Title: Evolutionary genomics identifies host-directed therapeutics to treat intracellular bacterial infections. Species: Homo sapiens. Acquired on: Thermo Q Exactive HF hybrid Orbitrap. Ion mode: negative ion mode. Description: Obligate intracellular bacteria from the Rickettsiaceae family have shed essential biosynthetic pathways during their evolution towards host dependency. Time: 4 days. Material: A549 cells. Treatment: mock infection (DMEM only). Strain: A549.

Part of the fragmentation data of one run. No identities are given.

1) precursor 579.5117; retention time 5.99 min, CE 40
146.087 [17]; 280.265 [38]; 301.778 [70]; 324.241 [20]; 406.685 [18]; 536.503 [100]

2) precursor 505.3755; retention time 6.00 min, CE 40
59.013 [100]; 445.354 [8]

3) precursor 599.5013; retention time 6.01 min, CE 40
59.013 [5]; 61.987 [100]; 301.801 [15]

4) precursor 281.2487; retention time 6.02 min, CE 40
53.917 [1]; 281.249 [100]

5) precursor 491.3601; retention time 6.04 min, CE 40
54.550 [55]; 59.013 [60]; 73.360 [52]; 94.651 [54]; 107.003 [51]; 151.557 [54]; 301.783 [100]

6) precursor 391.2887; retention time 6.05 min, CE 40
59.013 [100]; 301.770 [9]; 301.812 [10]

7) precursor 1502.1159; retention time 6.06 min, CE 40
253.217 [27]; 255.233 [27]; 281.249 [77]; 283.265 [9]; 716.525 [100]

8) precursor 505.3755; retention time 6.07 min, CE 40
59.013 [100]; 301.780 [15]; 445.353 [8]

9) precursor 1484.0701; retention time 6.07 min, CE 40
140.011 [8]; 196.038 [5]; 253.218 [25]; 255.233 [21]; 281.249 [54]; 283.264 [54]; 303.233 [61]; 480.309 [5]; 716.526 [61]; 766.541 [100]

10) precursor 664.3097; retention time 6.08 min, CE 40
301.771 [7]; 301.815 [6]; 339.327 [100]; 664.310 [43]

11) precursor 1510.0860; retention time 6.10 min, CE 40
140.010 [8]; 196.038 [4]; 281.249 [100]; 283.264 [37]; 303.233 [56]; 480.311 [4]; 742.540 [55]; 766.542 [79]

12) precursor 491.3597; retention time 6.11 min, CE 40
106.136 [22]; 292.975 [24]; 301.788 [100]; 401.775 [25]

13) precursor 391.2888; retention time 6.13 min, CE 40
59.013 [100]; 301.774 [7]; 301.813 [5]

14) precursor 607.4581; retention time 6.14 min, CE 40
102.007 [34]; 128.105 [38]; 301.781 [100]; 448.350 [30]; 485.285 [37]; 529.459 [45]; 531.177 [42]

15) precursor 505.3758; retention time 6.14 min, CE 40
59.013 [100]; 301.782 [10]; 445.354 [7]

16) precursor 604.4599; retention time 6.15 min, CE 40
66.655 [64]; 110.023 [60]; 301.800 [100]; 531.822 [79]

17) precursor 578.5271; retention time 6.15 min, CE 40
94.206 [81]; 95.851 [71]; 103.661 [80]; 141.995 [86]; 256.200 [69]; 301.795 [100]; 353.529 [70]

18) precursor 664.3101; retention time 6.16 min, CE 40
301.810 [5]; 339.327 [100]; 664.309 [45]

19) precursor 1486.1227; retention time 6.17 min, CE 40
140.011 [5]; 253.218 [12]; 279.234 [6]; 281.248 [100]; 283.264 [15]; 303.234 [12]; 716.524 [9]; 742.541 [79]; 766.540 [26]

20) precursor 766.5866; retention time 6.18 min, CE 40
78.958 [15]; 140.011 [8]; 255.233 [8]; 256.237 [8]; 259.243 [6]; 283.264 [51]; 303.233 [100]; 480.309 [8]; 706.570 [9]

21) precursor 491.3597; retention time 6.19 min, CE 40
65.888 [25]; 120.886 [27]; 177.848 [28]; 301.784 [100]

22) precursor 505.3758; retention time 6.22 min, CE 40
59.013 [100]; 301.789 [12]; 445.353 [8]

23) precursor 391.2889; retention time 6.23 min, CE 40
59.013 [100]; 301.781 [4]

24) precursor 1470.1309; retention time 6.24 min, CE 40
140.011 [7]; 196.038 [5]; 239.238 [5]; 277.218 [6]; 305.249 [92]; 436.284 [14]; 724.530 [100]; 725.537 [5]; 750.543 [9]

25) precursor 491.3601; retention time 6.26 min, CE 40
86.917 [22]; 202.773 [21]; 301.800 [100]; 306.954 [22]; 423.275 [21]; 430.870 [22]

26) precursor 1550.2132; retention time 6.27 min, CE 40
255.233 [42]; 256.236 [8]; 281.249 [81]; 282.252 [21]; 448.322 [4]; 466.329 [5]; 730.577 [100]; 730.725 [5]; 731.433 [5]; 731.580 [92]; 804.618 [4]

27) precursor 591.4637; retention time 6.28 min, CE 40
86.028 [74]; 197.044 [62]; 301.782 [100]; 378.346 [72]; 484.297 [59]; 583.023 [78]

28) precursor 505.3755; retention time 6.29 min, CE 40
59.013 [100]; 301.774 [5]; 331.268 [4]; 445.354 [7]

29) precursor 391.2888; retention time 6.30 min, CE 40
59.013 [100]; 301.781 [16]

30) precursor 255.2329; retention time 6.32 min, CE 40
96.192 [1]; 255.233 [100]

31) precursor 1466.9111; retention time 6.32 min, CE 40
101.023 [4]; 112.039 [3]; 113.023 [3]; 126.054 [3]; 142.050 [2]; 162.988 [4]; 163.002 [2]; 268.856 [2]; 290.089 [14]; 301.783 [3]; 301.817 [3]; 393.469 [2]; 707.910 [2]; 1015.562 [2]; 1175.826 [5]; 1405.240 [2]; 1466.910 [100]

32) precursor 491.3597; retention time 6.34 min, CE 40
61.044 [23]; 70.421 [25]; 89.646 [23]; 301.797 [100]; 483.088 [25]

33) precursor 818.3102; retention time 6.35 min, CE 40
59.013 [100]; 78.958 [5]; 281.249 [17]; 282.253 [13]; 283.258 [8]; 758.592 [8]

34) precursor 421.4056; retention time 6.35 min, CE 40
246.177 [2]; 301.805 [6]; 421.405 [100]

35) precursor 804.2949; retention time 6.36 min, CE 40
59.013 [38]; 78.958 [25]; 253.217 [35]; 255.233 [43]; 281.249 [100]; 466.329 [5]; 730.577 [77]

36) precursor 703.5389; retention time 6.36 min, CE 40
59.013 [19]; 78.958 [29]; 106.046 [8]; 230.734 [8]; 281.248 [60]; 282.252 [100]; 283.255 [72]; 284.259 [28]; 301.778 [33]; 301.819 [18]; 342.261 [11]; 556.760 [9]; 586.728 [8]; 703.536 [57]

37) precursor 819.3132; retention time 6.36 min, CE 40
59.013 [100]; 65.961 [5]; 78.958 [5]; 281.248 [5]; 301.799 [9]; 521.802 [6]; 549.903 [5]; 759.612 [6]

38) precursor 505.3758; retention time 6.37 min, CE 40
59.013 [100]; 301.776 [6]; 445.354 [8]

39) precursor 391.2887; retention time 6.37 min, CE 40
59.013 [100]; 301.799 [14]

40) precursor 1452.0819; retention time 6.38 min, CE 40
140.011 [9]; 163.016 [5]; 196.038 [7]; 259.243 [4]; 267.268 [6]; 281.249 [100]; 282.252 [22]; 301.794 [8]; 303.233 [80]; 304.236 [22]; 464.317 [10]; 700.531 [51]; 701.534 [50]; 750.545 [78]; 751.550 [79]
